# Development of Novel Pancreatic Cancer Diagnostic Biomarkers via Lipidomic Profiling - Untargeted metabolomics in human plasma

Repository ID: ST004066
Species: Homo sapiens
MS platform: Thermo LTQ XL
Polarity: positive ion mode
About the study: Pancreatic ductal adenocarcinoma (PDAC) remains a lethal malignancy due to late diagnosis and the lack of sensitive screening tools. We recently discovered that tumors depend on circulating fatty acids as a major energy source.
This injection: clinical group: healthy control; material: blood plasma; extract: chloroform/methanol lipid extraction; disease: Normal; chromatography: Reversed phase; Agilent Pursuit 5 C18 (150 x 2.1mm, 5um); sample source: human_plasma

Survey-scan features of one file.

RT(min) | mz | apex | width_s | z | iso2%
1.65 | 373.218 | 1.0e6 | 4 | - | -
1.66 | 405.243 | 1.3e6 | 4 | - | -
1.67 | 421.316 | 6.7e5 | 6 | - | -
1.73 | 393.284 | 2.5e7 | 12 | 1 | -
1.74 | 376.258 | 3.6e7 | 9 | 1 | 2
1.74 | 398.239 | 8.4e6 | 25 | 1 | -
1.76 | 121.121 | 3.5e7 | 36 | - | -
1.76 | 61.064 | 1.1e7 | 124 | - | -
1.76 | 79.075 | 3.6e6 | 168 | - | -
1.79 | 421.315 | 8.2e5 | 11 | - | -
1.81 | 419.259 | 7.7e5 | 4 | - | -
1.89 | 83.046 | 6.0e5 | 55 | - | -
1.95 | 286.142 | 7.3e6 | 8 | - | -
1.98 | 287.145 | 1.3e6 | 7 | - | -
1.98 | 308.124 | 5.8e5 | 5 | - | -
2.10 | 432.236 | 4.4e5 | 4 | - | -
2.10 | 149.116 | 4.8e5 | 55 | - | -
2.10 | 62.068 | 4.4e5 | 41 | - | -
2.10 | 189.096 | 4.4e5 | 21 | - | -
2.11 | 103.111 | 1.7e7 | 171 | - | -
2.11 | 122.125 | 2.8e6 | 167 | - | -
2.14 | 135.101 | 1.2e6 | 140 | - | -
2.14 | 260.192 | 5.5e5 | 25 | - | -
2.15 | 316.246 | 4.5e5 | 4 | - | -
2.15 | 409.279 | 4.3e5 | 4 | - | -
2.17 | 392.253 | 7.1e5 | 6 | - | -
2.27 | 199.168 | 5.4e5 | 49 | - | -
2.28 | 195.035 | 4.5e5 | 40 | - | -
2.34 | 260.230 | 8.1e5 | 5 | - | -
2.34 | 312.158 | 1.0e6 | 10 | - | -
2.38 | 244.226 | 4.2e5 | 6 | - | -
2.43 | 121.121 | 3.3e7 | 14 | - | -
2.43 | 189.096 | 3.4e5 | 9 | - | -
2.53 | 121.121 | 3.4e7 | 56 | - | -
2.53 | 104.114 | 1.2e6 | 171 | - | -
2.59 | 157.083 | 6.6e5 | 59 | - | -
2.73 | 274.272 | 7.3e5 | 9 | - | -
2.87 | 313.142 | 1.4e6 | 5 | - | -
2.89 | 259.189 | 1.4e7 | 8 | 1 | -
2.89 | 281.171 | 4.5e6 | 7 | - | -
